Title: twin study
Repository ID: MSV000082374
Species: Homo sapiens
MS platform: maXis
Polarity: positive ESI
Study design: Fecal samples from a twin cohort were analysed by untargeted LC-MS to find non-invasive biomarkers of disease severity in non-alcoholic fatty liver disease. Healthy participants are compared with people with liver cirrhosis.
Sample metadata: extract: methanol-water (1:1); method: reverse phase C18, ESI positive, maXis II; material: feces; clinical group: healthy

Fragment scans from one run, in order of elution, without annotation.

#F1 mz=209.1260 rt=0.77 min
209.1280 100;
146.0587 25;
110.0564 8;
130.0639 7;
194.0522 7;
128.0505 7;
192.0668 7;
147.0011 6;
147.0613 5;
191.0318 5;
118.0685 3;
174.9905 3

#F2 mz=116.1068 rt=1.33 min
116.1074 100;
77.9968 13;
104.0181 7

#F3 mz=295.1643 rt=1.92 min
295.1667 100;
136.0744 45;
101.0573 15;
195.1106 13;
251.0268 12;
156.9667 11;
257.9247 11;
246.0686 11;
135.0916 10;
223.0132 10;
280.1678 10;
241.1250 10;
255.0690 9;
261.0814 9;
241.1000 8;
275.1001 7;
103.0588 7;
197.0208 7

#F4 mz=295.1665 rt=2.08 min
295.1696 100;
195.1100 17;
133.0776 12;
147.1061 10;
83.0514 9;
274.0222 9;
151.0764 9;
204.9284 8;
177.1032 7;
292.0720 7;
181.0464 6;
86.0617 6;
235.1259 6;
161.0715 6;
174.0860 6;
135.0771 5;
156.0713 5;
205.0979 5

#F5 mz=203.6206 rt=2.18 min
91.0530 100;
84.0804 76;
116.0689 48;
110.0942 16;
181.1191 16;
127.1215 10;
173.1281 9;
117.0734 8;
132.0924 7;
92.0527 6;
85.0846 5;
115.0457 4

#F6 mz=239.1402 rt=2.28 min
197.1247 100;
239.1406 73;
193.1323 26;
134.0932 19;
176.1084 17;
193.0845 14;
213.0165 13;
141.0981 11;
217.1368 11;
95.0469 11;
222.1355 11;
167.0649 11;
159.0940 10;
84.0782 9;
226.1323 9;
203.1180 8;
222.0697 8;
175.1036 8

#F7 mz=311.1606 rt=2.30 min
311.1620 100;
309.1806 76;
209.1265 11;
193.0977 9;
86.0940 8;
211.1094 7;
101.0569 6;
160.0794 6;
271.1534 5;
175.1159 5;
210.1321 5;
110.0692 4;
120.0812 4;
186.1140 4;
292.1505 4;
201.0751 4;
248.2505 4;
267.1096 3

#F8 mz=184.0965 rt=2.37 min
110.0589 100;
166.0904 89;
84.9604 81;
159.9649 74;
115.1333 66;
96.9327 60;
110.0417 60;
180.0068 60;
138.0914 55;
102.9667 53;
124.0686 49;
106.0633 36;
97.9657 34

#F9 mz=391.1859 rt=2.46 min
391.1865 100;
273.1246 14;
291.1367 4;
173.0686 3;
120.0814 3;
86.0971 3;
245.1319 2;
188.0672 2;
226.0722 2;
279.1404 2;
159.1115 2;
185.0755 2;
329.1393 2;
117.0750 2;
228.1354 2;
309.6988 2;
281.1516 1;
389.1322 1

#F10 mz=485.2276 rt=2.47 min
423.2268 100;
180.1036 27;
424.2271 22;
467.2244 14;
122.0955 10;
295.1551 10;
244.1395 8;
439.2240 8;
284.1264 7;
329.1914 6;
468.2214 6;
350.1978 5;
363.2097 5;
159.1048 5;
408.2029 5;
121.0888 5;
224.1042 5;
257.1711 5

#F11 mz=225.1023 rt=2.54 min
225.1019 100;
182.0800 11;
126.9145 7;
86.0955 6;
185.9780 6;
94.0621 6;
119.0998 6;
141.9637 6;
121.1090 5;
154.0656 5;
168.0832 5;
153.0696 4;
184.0891 4;
152.0628 4;
210.0138 4;
177.0456 3

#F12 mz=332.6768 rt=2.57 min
324.1636 100;
324.6639 44;
302.1506 13;
315.1592 12;
325.1671 9;
210.1265 9;
120.0807 9;
315.6578 6

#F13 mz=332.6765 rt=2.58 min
324.1641 100;
324.6638 39;
210.1255 12;
120.0788 10;
315.6584 10;
325.1644 9;
306.1599 8;
302.1505 8;
315.1543 6;
310.1646 4

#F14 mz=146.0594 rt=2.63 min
146.0580 100;
118.0636 51;
91.0577 19;
119.0689 11;
89.0376 10;
92.0554 8;
117.0612 6

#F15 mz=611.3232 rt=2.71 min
611.3268 100;
89.0598 46;
608.3131 34;
608.8144 18;
251.0818 11;
133.0844 10;
393.2070 8;
137.0593 8;
303.1339 8;
177.0590 7;
271.1456 7;
292.0991 7;
609.3099 7;
438.2814 7;
211.1201 6;
248.0387 6;
239.1389 6;
503.2554 6

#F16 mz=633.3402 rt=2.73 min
633.3387 100;
630.3286 36;
89.0578 28;
133.0842 15;
177.1120 14;
243.1248 13;
195.1239 12;
155.0699 11;
631.3309 11;
349.1776 11;
87.0452 9;
569.3161 7;
586.3115 7;
630.8138 7;
131.0761 7;
245.1433 7;
416.2493 7;
437.2311 6

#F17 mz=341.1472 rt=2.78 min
341.1512 100;
217.0800 25;
322.1432 24;
178.0518 18;
218.0800 18;
282.0729 16;
83.0246 15;
109.0258 15;
194.0926 15;
173.0984 15;
184.0750 15;
203.1562 15;
277.2259 14;
85.0266 13;
161.0239 13;
217.0389 13;
240.0443 13;
288.2189 13

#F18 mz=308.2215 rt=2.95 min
308.2240 100;
290.2133 17;
77.0238 16;
277.0777 16;
135.1198 16;
176.1060 16;
136.0670 14;
272.1960 14;
79.0529 13;
83.0848 13;
128.0806 13;
281.0814 13;
235.0912 13;
133.1001 12;
138.0917 12;
218.1299 12;
92.0483 12;
178.1227 12

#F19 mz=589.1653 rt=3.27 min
471.1375 100;
589.1655 97;
531.1535 47;
530.1431 45;
456.1176 36;
457.1108 29;
455.1004 27;
470.1270 24;
573.2446 19;
452.1844 17;
406.0522 16;
469.1230 16;
454.1991 14;
210.0833 13;
441.1008 12;
99.0426 11;
267.1160 11;
384.1010 11

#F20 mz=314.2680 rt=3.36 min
297.2653 100;
296.2520 89;
219.1186 85;
278.2477 75;
279.2493 75;
261.1903 60;
129.0723 58;
254.0388 58;
135.1172 54;
158.1159 54;
229.7941 54;
237.0959 54;
247.0890 54;
91.0533 50;
141.1288 50;
262.1203 48;
149.0595 46;
154.1589 46

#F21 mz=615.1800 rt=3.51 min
615.1833 100;
497.1541 25;
556.1683 21;
496.1487 18;
495.1413 9;
613.2271 9;
498.1606 8;
481.1202 7;
557.1732 7;
482.1342 6;
511.1658 4;
467.1049 3;
483.1372 3;
467.1293 3;
480.1088 2;
454.1020 2;
469.1323 2;
570.1636 2

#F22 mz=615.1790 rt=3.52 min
615.1798 100;
613.2344 59;
556.1671 27;
496.1461 18;
497.1492 14;
498.1556 9;
557.1720 8;
570.1784 7;
482.1333 5;
462.1360 5;
481.1246 4;
423.1149 4;
495.1349 4;
571.1835 3;
456.1034 3;
479.1085 3;
468.1088 3;
483.1386 3

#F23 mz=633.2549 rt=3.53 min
633.2552 100;
299.1359 67;
301.1222 19;
239.1144 17;
225.1052 17;
300.1310 16;
255.1142 15;
120.0824 14;
267.1103 13;
241.1262 12;
271.1125 12;
253.0855 12;
237.1062 11;
190.0863 10;
201.1041 10;
209.0809 10;
239.0844 10;
272.1510 10

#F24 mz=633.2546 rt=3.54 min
633.2618 100;
299.1440 41;
212.0957 30;
271.1487 29;
213.0997 26;
257.1247 25;
229.0973 23;
241.1363 22;
111.0805 19;
613.3485 19;
283.0820 19;
576.2167 19;
292.1091 18;
300.1361 17;
369.0963 17;
387.1623 17;
445.2097 16;
324.1235 16

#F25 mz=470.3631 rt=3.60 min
470.3661 100;
178.1694 10;
182.0982 10;
425.3432 9;
219.0379 8;
97.0128 8;
375.2125 8;
120.0559 7;
165.1271 7;
467.3693 7;
149.0988 7;
119.0927 6;
207.1774 6;
123.1164 6;
468.3151 6;
105.0191 6;
133.0966 6;
150.1266 6

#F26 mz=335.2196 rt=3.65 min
335.2195 100;
333.1999 13;
110.0996 9;
148.0647 9;
216.1178 8;
159.1174 7;
189.1383 7;
219.1528 7;
231.9988 6;
329.1900 5;
112.0734 5;
126.0541 4

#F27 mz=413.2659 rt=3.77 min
173.0489 100;
407.1793 85;
370.9626 82;
297.1404 79;
254.2247 76;
411.2603 76;
331.2160 74;
95.0473 65;
173.8928 65;
373.2055 65;
107.0827 62;
288.1181 62;
367.2547 59;
150.0282 50;
181.1027 50;
189.1293 50;
153.0688 47;
165.1219 47

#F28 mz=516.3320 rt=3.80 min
516.3336 100;
447.2415 8;
110.0594 8;
147.1164 7;
181.1075 6;
498.3345 6;
185.0962 6;
261.0649 6;
288.2778 5;
459.2467 5;
498.3043 5;
442.2968 5;
121.0968 5;
93.0649 5;
434.2988 5;
353.2432 4;
372.2574 4;
466.2552 4

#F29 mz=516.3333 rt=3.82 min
499.3199 100;
498.3138 98;
135.1104 76;
141.0755 60;
513.3534 53;
268.0978 50;
307.9694 50;
128.0718 48;
162.1354 48;
318.1556 48;
110.0575 47;
219.1170 47;
132.0793 45;
199.1506 45;
267.1755 45;
275.2053 45;
95.0797 43;
120.0551 43

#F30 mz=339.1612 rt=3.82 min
339.1618 100;
222.1022 23;
337.2357 14;
195.0925 5;
168.0789 5;
337.1081 4;
223.1068 4;
169.0760 2;
167.0736 2;
193.0745 2;
246.7211 1;
142.0647 1;
182.0846 1;
323.2546 1;
301.1811 1;
194.0683 1;
282.9247 1;
207.0740 1

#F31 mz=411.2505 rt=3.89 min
411.2543 100;
310.2413 14;
83.0756 13;
190.0245 13;
215.1792 13;
110.0587 12;
227.1775 12;
238.0152 11;
230.0806 11;
145.0203 10;
235.1663 10;
304.1038 10;
241.1606 10;
197.1297 9;
248.1753 9;
288.0787 9;
305.1170 9;
297.2379 8

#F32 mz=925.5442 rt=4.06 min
922.0072 100;
437.1935 69;
923.0088 20;
789.9901 15;
247.9314 14;
438.1975 13;
677.9796 9;
250.9150 8;
319.9297 6;
299.9273 5;
565.9615 5;
245.9342 5;
923.9937 5;
248.9173 4;
229.9168 4;
433.9418 4

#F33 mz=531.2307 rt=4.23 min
340.1331 100;
410.1747 72;
294.1276 62;
236.0965 50;
292.0823 49;
392.1702 47;
109.0451 46;
209.0777 45;
443.1844 35;
196.0649 34;
465.2487 33;
341.1471 31;
155.0808 22;
396.1328 22;
295.1295 21;
311.0843 21;
216.0919 20;
322.1246 20

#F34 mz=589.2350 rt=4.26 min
589.2363 100;
185.0791 30;
136.0386 26;
480.1793 26;
294.1252 21;
158.0905 19;
201.0232 16;
105.0413 16;
459.1633 16;
139.0883 16;
232.0851 15;
248.0649 14;
586.4096 14;
257.0236 14;
253.0922 13;
319.1393 13;
563.3422 13;
445.2068 12

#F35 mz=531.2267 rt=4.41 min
394.1822 100;
531.2326 14;
395.1888 14;
249.1124 14;
277.1032 13;
485.2281 13;
528.3713 12;
489.1860 12;
376.1684 11;
490.1881 11;
380.1235 11;
467.2113 11;
381.1295 9;
236.0906 9;
484.3395 9;
486.2270 9;
513.2133 8;
294.1375 8

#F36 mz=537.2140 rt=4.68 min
537.2160 100;
494.1602 34;
402.1116 22;
495.1683 16;
407.1123 12;
496.1705 5;
449.1581 4;
393.0948 3;
435.1395 3;
419.1915 3;
403.1276 3;
408.1197 3;
328.0719 3;
394.1769 3;
436.1661 2;
292.0246 2;
418.1861 2;
335.1450 2

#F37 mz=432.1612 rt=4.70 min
123.0234 100;
344.1081 54;
345.1143 29;
198.0749 27;
304.1146 26;
94.0635 25;
120.0448 24;
196.0638 23;
269.0656 23;
197.0729 19;
241.0695 12;
186.0821 11;
295.1089 10;
180.0728 10;
83.0825 9;
181.0796 8;
185.0754 8;
75.0215 8

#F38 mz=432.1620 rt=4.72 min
344.1072 100;
123.0239 53;
295.1138 52;
269.0598 36;
94.0645 33;
198.0709 23;
345.1138 22;
304.1122 19;
197.0788 18;
313.1214 13;
241.0686 11;
124.0270 8;
180.0810 8;
176.1117 7;
296.1197 7;
120.0433 6;
213.0791 6;
270.0596 5

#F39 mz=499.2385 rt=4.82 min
380.2029 100;
406.1807 41;
238.1023 39;
499.2428 32;
184.0743 30;
237.0919 29;
104.1049 21;
496.3376 19;
381.2070 18;
346.1279 16;
338.1504 15;
264.0860 15;
320.1432 15;
497.3427 14;
457.1918 13;
239.1024 12;
279.1338 11;
364.1393 11

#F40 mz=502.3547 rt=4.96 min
502.3511 100;
146.0799 8;
227.2061 7;
499.3574 6;
121.0988 6;
109.1049 6;
227.0641 6;
459.2644 6;
107.0854 5;
484.3385 5;
249.2003 5;
168.0786 5;
261.1010 5;
209.1744 4;
235.1687 4;
385.3311 4;
283.1977 4;
443.3456 4

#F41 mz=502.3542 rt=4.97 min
502.3585 100;
499.3680 17;
484.3489 10;
155.0088 9;
438.1781 9;
108.0988 9;
184.0982 9;
85.0656 8;
157.1023 8;
174.1340 8;
148.0781 8;
191.1075 8;
127.0717 7;
191.1229 7;
438.3427 7;
147.1183 7;
450.2801 7;
189.1655 7

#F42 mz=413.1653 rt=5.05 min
413.1656 100;
294.1286 32;
338.1184 20;
320.1058 16;
185.0764 13;
266.1314 12;
264.1174 12;
123.0233 8;
265.1241 7;
292.1145 5;
196.0697 5;
165.0701 5;
250.1026 4;
295.1322 4;
105.0309 4;
120.0421 3;
248.0881 3;
213.0716 3

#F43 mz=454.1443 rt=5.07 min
454.1497 100;
214.0805 29;
261.1874 27;
189.1636 24;
215.0824 22;
395.2496 22;
109.1027 20;
205.1561 19;
163.1530 18;
177.1652 18;
175.1478 17;
121.0988 17;
203.1797 16;
437.3388 16;
419.3480 15;
166.0565 15;
233.1524 15;
327.1159 14

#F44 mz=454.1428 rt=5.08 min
454.1448 100;
214.0851 17;
261.1826 10;
203.1797 10;
205.1653 10;
437.3443 9;
131.0832 9;
438.3534 8;
249.1842 6;
409.3523 6;
189.1656 6;
448.8356 6;
105.0695 6;
215.1809 6;
425.3351 5;
163.1514 5;
263.0533 5;
145.1023 5

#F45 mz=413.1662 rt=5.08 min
413.1645 100;
264.1182 64;
123.0237 45;
294.1298 33;
321.1193 18;
338.1189 18;
168.0779 16;
235.0758 15;
185.0800 14;
251.0607 14;
183.0550 13;
266.1364 12;
249.1086 11;
339.1150 11;
281.1219 10;
345.1165 10;
165.0694 10;
250.0956 10

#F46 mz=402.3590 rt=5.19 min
283.2648 100;
402.3595 89;
284.2665 14

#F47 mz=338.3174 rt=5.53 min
338.3170 100;
268.2993 23;
269.3043 3;
336.2963 3;
207.0476 1;
314.1862 1;
303.1832 1;
290.0687 1;
114.0615 1;
322.1824 1;
296.2905 1;
273.0553 1;
286.0034 1;
329.7283 1

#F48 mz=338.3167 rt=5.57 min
338.3165 100;
268.3004 17;
336.3002 7;
269.2976 1

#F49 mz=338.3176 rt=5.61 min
268.3009 100;
338.3192 89;
336.3011 88;
139.0738 24;
269.3094 15;
266.2871 15;
124.0557 9;
126.0672 6;
336.3466 6;
161.9716 6;
264.2711 5;
198.9973 5;
240.1407 5;
200.9427 5;
213.0679 5;
309.3047 4

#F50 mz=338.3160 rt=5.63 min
336.3019 100;
338.3164 56;
268.3030 51;
269.3016 19;
308.3204 12;
139.0742 10;
126.0647 6;
254.2853 6;
336.1404 6;
114.0838 6;
124.0504 6;
222.9712 5;
174.9649 5;
84.0783 5;
152.0813 5;
196.9817 4

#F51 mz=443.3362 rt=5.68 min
443.3351 100;
427.3536 11;
373.2299 10;
211.0925 9;
275.2354 7;
203.1778 7;
245.0788 7;
109.0999 7;
111.0763 7;
177.0609 6;
84.0547 6;
85.1001 6;
277.1960 6;
179.0830 6;
258.1417 6;
283.1513 6;
440.4176 6;
115.0396 5

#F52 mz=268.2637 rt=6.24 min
268.2653 100;
84.0918 14;
220.1291 13;
97.1032 12;
227.1424 10;
88.0724 9;
249.1945 9;
262.9920 8

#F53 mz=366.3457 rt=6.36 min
366.3499 100;
364.3344 72;
296.3328 66;
297.3319 29;
317.1917 10;
296.2328 10;
114.0631 9;
187.0319 8;
140.0770 8;
339.2147 8;
327.6516 7;
296.7552 7;
335.2136 7;
336.3406 7;
282.3080 7;
350.2889 6;
318.2034 6;
340.2092 4

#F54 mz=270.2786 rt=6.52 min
270.2819 100;
88.0760 16;
209.0838 5;
102.0903 3

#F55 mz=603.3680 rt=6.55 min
355.2637 100;
356.2662 30;
309.2605 24;
373.2748 21;
337.2557 15;
185.0963 8;
159.1164 7;
231.1039 6;
338.2583 6;
215.1792 6;
319.2438 5;
337.2042 4;
245.1528 4;
557.3591 4

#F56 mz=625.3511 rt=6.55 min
625.3514 100;
395.2562 41;
622.0320 12;
210.0716 10;
155.0123 9;
396.2615 8;
332.1975 8;
338.2327 8;
623.0342 7;
348.1624 7;
351.9630 6;
458.3347 6;
95.0865 6;
238.1111 6;
602.1722 5;
130.0783 5;
227.9993 5;
277.9250 5

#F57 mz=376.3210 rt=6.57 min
376.3226 100;
138.0912 27;
121.0642 24;
353.1775 11;
337.1641 10;
174.9922 7;
256.2592 5;
190.9583 5;
334.1696 4;
171.0297 4;
122.0713 4;
337.2008 4;
305.2896 3;
352.1524 3;
355.1732 3;
85.0956 3;
195.1186 3;
327.7979 3

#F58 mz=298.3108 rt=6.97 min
298.3122 100;
242.2436 31;
243.2454 13;
167.0673 6;
82.0706 6;
215.8836 6;
257.2436 5;
208.0841 4;
159.1599 4;
197.1522 4

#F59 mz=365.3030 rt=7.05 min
365.3077 100;
363.2849 36;
181.1665 14;
256.1598 9;
296.3250 9;
140.0531 8;
339.2361 8

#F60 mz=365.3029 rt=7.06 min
365.3041 100;
363.2846 63;
211.0240 7;
291.2074 7;
116.9643 6;
363.1388 6;
139.0744 5;
124.1204 5;
237.2186 4;
292.1297 4;
178.0663 4;
95.0915 4;
185.0104 4;
322.1980 4;
358.2329 4;
361.1113 4;
237.1837 3;
336.8862 3

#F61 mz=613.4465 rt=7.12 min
613.4444 100;
611.4405 35;
307.1424 9;
328.2292 9;
122.1079 7;
93.0644 7;
143.0879 7;
203.1464 7;
433.2121 6;
235.1908 6;
275.1329 6;
334.2998 6;
118.0671 6;
412.3333 6;
407.2431 6;
593.4027 6;
81.0694 5;
327.2266 5

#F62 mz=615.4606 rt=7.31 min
615.4631 100;
613.4418 15;
613.5057 3;
337.2372 3;
612.4341 3;
338.2384 3;
255.0260 3;
477.2860 3;
81.0676 2;
563.4218 2;
422.7084 2;
145.0497 2;
279.2264 2;
541.3825 2;
596.4405 2;
328.8175 2;
613.3815 2;
338.2644 2

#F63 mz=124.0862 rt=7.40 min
124.0864 100;
123.0930 19;
123.0770 8;
123.1178 5;
124.0363 5

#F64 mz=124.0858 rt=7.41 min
124.0854 100;
83.0603 14;
79.0523 7

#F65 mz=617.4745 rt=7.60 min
617.4777 100;
615.4719 48;
615.3779 10;
214.9797 8;
615.5328 6;
163.0252 6;
335.2201 5;
185.1312 4;
338.2571 4;
284.8138 4;
527.4541 4;
190.9920 3;
286.2679 3;
320.1539 3;
312.9837 3;
317.6731 3;
537.2936 3;
373.9571 3

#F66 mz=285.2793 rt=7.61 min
285.2816 100;
103.0741 22;
261.8904 20;
99.0726 11;
115.0703 10;
135.1342 10;
84.0512 9;
183.0832 9;
187.1691 8;
85.1003 7;
234.9080 7;
186.0968 6;
220.8690 5;
229.0927 5;
143.1292 4;
269.1230 4

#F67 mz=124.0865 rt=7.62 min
124.0864 100;
83.0585 5

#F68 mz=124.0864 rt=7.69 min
124.0853 100;
123.0893 16;
124.0357 5

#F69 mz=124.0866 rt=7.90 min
124.0869 100;
83.0597 6

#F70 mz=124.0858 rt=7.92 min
124.0856 100;
80.0461 2

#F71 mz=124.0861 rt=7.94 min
124.0858 100;
123.0920 14;
124.0362 9;
123.9635 3

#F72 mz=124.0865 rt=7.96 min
124.0866 100;
123.0882 33

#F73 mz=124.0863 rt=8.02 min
124.0857 100;
107.0570 5

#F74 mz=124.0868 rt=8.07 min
124.0850 100;
94.0289 6
